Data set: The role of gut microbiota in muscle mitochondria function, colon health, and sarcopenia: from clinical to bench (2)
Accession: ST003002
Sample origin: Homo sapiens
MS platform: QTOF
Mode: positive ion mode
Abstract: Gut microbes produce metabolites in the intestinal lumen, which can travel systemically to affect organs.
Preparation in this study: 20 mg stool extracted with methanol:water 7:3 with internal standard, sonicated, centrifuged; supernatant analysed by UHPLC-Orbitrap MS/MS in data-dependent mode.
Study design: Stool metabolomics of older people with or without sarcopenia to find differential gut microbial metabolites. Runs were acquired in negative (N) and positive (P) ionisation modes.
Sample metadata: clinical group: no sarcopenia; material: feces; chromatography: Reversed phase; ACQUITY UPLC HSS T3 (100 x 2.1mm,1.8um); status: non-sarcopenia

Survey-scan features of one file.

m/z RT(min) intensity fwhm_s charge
279.2 10.95 5.0e2 27 -
445.4 10.95 3.8e2 5 -
281.2 10.95 3.2e2 6 -
251.2 10.95 2.7e2 4 -
542.4 10.96 5.3e2 2 -
427.4 10.96 4.2e2 12 -
519.4 10.96 3.5e2 10 -
297.2 10.96 3.0e2 4 -
441.4 10.96 3.0e2 3 -
311.3 10.97 4.9e2 5 -
463.3 10.97 3.4e2 3 -
295.2 10.97 3.3e2 5 -
457.3 10.97 3.2e2 3 -
654.3 10.98 1.6e3 3 1
611.2 10.98 1.1e3 21 -
637.3 10.98 8.0e2 2 -
659.3 10.98 5.3e2 2 -
660.3 10.98 4.4e2 5 -
571.5 10.99 2.8e2 4 -
575.5 11.00 3.0e2 5 -
445.4 11.01 4.0e2 13 -
413.3 11.02 5.4e2 5 -
491.4 11.03 5.2e2 9 -
435.3 11.04 3.9e2 2 -
633.5 11.05 4.6e2 3 -
159.0 11.05 3.0e2 7 -
379.3 11.05 5.7e2 2 -
487.4 11.05 3.9e2 16 -
357.3 11.05 3.6e2 2 -
559.4 11.06 1.0e3 9 1
599.4 11.06 5.8e2 7 -
469.3 11.06 4.5e2 4 -
499.3 11.07 5.1e2 4 -
621.4 11.07 3.3e2 3 -
703.5 11.08 1.2e3 3 1
725.5 11.08 1.1e3 3 1
561.4 11.08 5.9e2 12 -
537.4 11.08 4.3e2 11 -
672.5 11.09 6.0e2 11 -
628.5 11.10 1.0e3 10 -
459.3 11.10 7.0e2 5 -
513.3 11.10 6.3e2 7 -
349.3 11.10 6.0e2 5 -
535.3 11.11 4.0e2 7 -
315.3 11.12 2.5e2 2 -
347.3 11.13 1.4e3 4 1
364.3 11.13 4.9e2 5 -
584.5 11.15 1.6e3 10 -
185.1 11.15 4.9e2 6 -
716.5 11.15 3.7e2 11 -
87.0 11.18 4.1e2 7 -
629.5 11.18 3.9e2 9 -
159.0 11.18 3.8e2 4 -
452.4 11.20 1.8e3 11 -
297.3 11.20 6.1e2 3 -
89.1 11.20 3.5e2 7 -
575.5 11.20 3.5e2 3 -
589.4 11.21 3.4e2 8 -
615.5 11.21 3.4e2 3 -
608.3 11.23 7.7e2 3 -
417.3 11.23 4.1e2 3 -
553.3 11.23 3.9e2 2 -
483.4 11.24 7.5e2 5 -
549.2 11.24 5.2e2 2 -
585.5 11.24 4.7e2 12 -
545.4 11.24 4.6e2 10 -
535.3 11.24 4.3e2 2 -
552.3 11.24 3.8e2 2 -
541.4 11.25 6.0e2 12 -
409.4 11.25 3.4e2 9 -
527.4 11.25 2.4e2 3 -
599.4 11.25 3.3e2 4 -
239.1 11.27 3.8e2 12 -
501.4 11.28 6.7e2 12 -
453.4 11.29 5.0e2 12 -
457.3 11.30 1.3e3 11 1
413.3 11.30 8.4e2 11 -
349.3 11.30 3.4e2 2 -
195.1 11.30 3.2e2 12 -
87.0 11.31 5.1e2 16 -
445.4 11.31 3.5e2 8 -
468.4 11.31 3.5e2 18 -
391.3 11.31 2.9e2 3 -
408.4 11.32 1.4e3 11 -
108.0 11.32 3.4e2 4 -
429.3 11.33 6.1e2 12 -
369.3 11.33 3.9e2 8 -
529.9 11.34 2.7e2 2 -
335.3 11.35 6.0e2 4 -
441.3 11.35 2.8e2 5 -
407.4 11.35 9.0e2 4 -
313.3 11.35 6.8e2 4 -
443.4 11.36 1.0e3 4 -
217.2 11.36 4.1e2 3 -
203.2 11.36 3.2e2 2 -
565.3 11.38 6.6e2 4 -
94.0 11.39 3.2e2 13 -
185.1 11.40 7.7e2 12 -
227.1 11.40 1.3e3 13 -
612.2 11.45 1.6e3 10 1
